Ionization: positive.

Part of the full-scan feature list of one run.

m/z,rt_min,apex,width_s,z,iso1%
482.477,16.38,1.8e1,5,-,-
598.637,16.38,1.6e1,7,-,-
410.357,16.38,1.5e1,4,-,-
611.530,16.38,1.5e1,5,-,-
543.451,16.38,1.4e1,5,-,-
576.553,16.39,5.2e1,8,-,-
644.611,16.39,3.2e1,4,-,-
676.680,16.39,3.1e1,8,-,-
141.961,16.39,2.9e1,5,-,-
603.566,16.39,2.6e1,7,-,-
615.549,16.39,2.1e1,4,-,-
509.491,16.39,2.0e1,7,-,-
407.337,16.39,1.8e1,9,-,-
406.338,16.40,4.3e1,4,-,-
182.192,16.40,3.4e1,4,-,-
574.537,16.40,3.2e1,12,-,-
614.560,16.40,3.1e1,4,-,-
692.706,16.40,3.1e1,22,-,-
591.572,16.40,2.7e1,5,-,-
642.586,16.40,2.6e1,4,-,-
635.624,16.40,2.6e1,4,-,-
512.525,16.40,2.5e1,6,-,-
601.546,16.40,2.5e1,8,-,-
673.616,16.40,1.6e1,4,-,-
501.361,16.40,1.6e1,4,-,-
712.675,16.40,1.5e1,10,-,-
720.744,16.40,1.3e1,3,-,-
524.523,16.41,3.7e1,10,-,-
637.651,16.41,2.8e1,3,-,-
136.026,16.41,1.8e1,8,-,-
578.558,16.41,5.5e1,5,-,-
534.505,16.41,3.3e1,20,-,-
763.514,16.41,2.0e1,5,-,-
112.091,16.41,2.0e1,16,-,-
540.545,16.42,3.6e1,11,-,-
621.612,16.42,3.6e1,18,-,-
313.240,16.42,3.5e1,7,-,-
577.551,16.42,3.4e1,4,-,-
243.885,16.42,1.9e1,4,-,-
597.625,16.42,1.9e1,4,-,-
584.504,16.42,1.9e1,5,-,-
556.592,16.42,1.7e1,9,-,-
513.527,16.42,1.3e1,5,-,-
618.602,16.43,5.2e1,21,-,-
622.621,16.43,4.2e1,4,-,-
551.532,16.43,3.1e1,6,-,-
656.597,16.43,2.2e1,4,-,-
661.644,16.43,1.9e1,5,-,-
670.632,16.43,1.8e1,5,-,-
557.475,16.43,1.4e1,6,-,-
715.200,16.43,1.3e1,5,-,-
634.630,16.44,5.3e1,8,-,-
562.538,16.44,3.9e1,17,-,-
610.639,16.44,3.6e1,4,-,-
662.667,16.44,3.3e1,5,-,-
573.513,16.44,2.5e1,5,-,-
688.682,16.44,2.0e1,4,-,-
1195.845,16.44,1.4e1,4,-,-
587.544,16.44,1.3e1,3,-,-
550.538,16.45,4.6e1,20,-,-
552.544,16.46,5.3e1,5,-,-
445.320,16.46,3.4e1,7,-,-
579.563,16.46,2.9e1,4,-,-
533.481,16.46,2.0e1,6,-,-
639.650,16.46,1.9e1,4,-,-
746.581,16.46,1.6e1,6,-,-
528.551,16.46,1.6e1,8,-,-
608.613,16.46,5.7e1,5,-,-
588.555,16.46,3.3e1,7,-,-
603.566,16.46,3.1e1,6,-,-
617.589,16.46,2.7e1,3,-,-
546.506,16.46,2.6e1,5,-,-
611.617,16.46,2.4e1,6,-,-
561.524,16.46,2.2e1,5,-,-
663.477,16.46,2.0e1,5,-,-
691.695,16.46,1.9e1,6,-,-
575.529,16.47,2.5e1,10,-,-
554.557,16.48,3.9e1,3,-,-
646.628,16.48,3.7e1,7,-,-
539.529,16.48,2.9e1,9,-,-
443.333,16.48,2.5e1,8,-,-
535.498,16.48,2.2e1,4,-,-
111.519,16.48,1.4e1,6,-,-
590.561,16.49,4.6e1,6,-,-
554.566,16.49,4.3e1,11,-,-
536.516,16.49,4.0e1,8,-,-
581.591,16.49,3.7e1,8,-,-
524.513,16.49,3.7e1,19,-,-
658.634,16.49,2.8e1,3,-,-
933.651,16.49,2.0e1,4,-,-
620.619,16.50,4.6e1,8,-,-
648.650,16.50,4.1e1,10,-,-
813.524,16.50,3.9e1,5,-,-
644.609,16.50,3.0e1,8,-,-
397.333,16.50,2.7e1,5,-,-
605.569,16.50,2.7e1,7,-,-
567.580,16.50,2.6e1,8,-,-
704.706,16.50,2.6e1,7,-,-
632.609,16.51,4.1e1,6,-,-
938.603,16.51,4.1e1,6,1,40
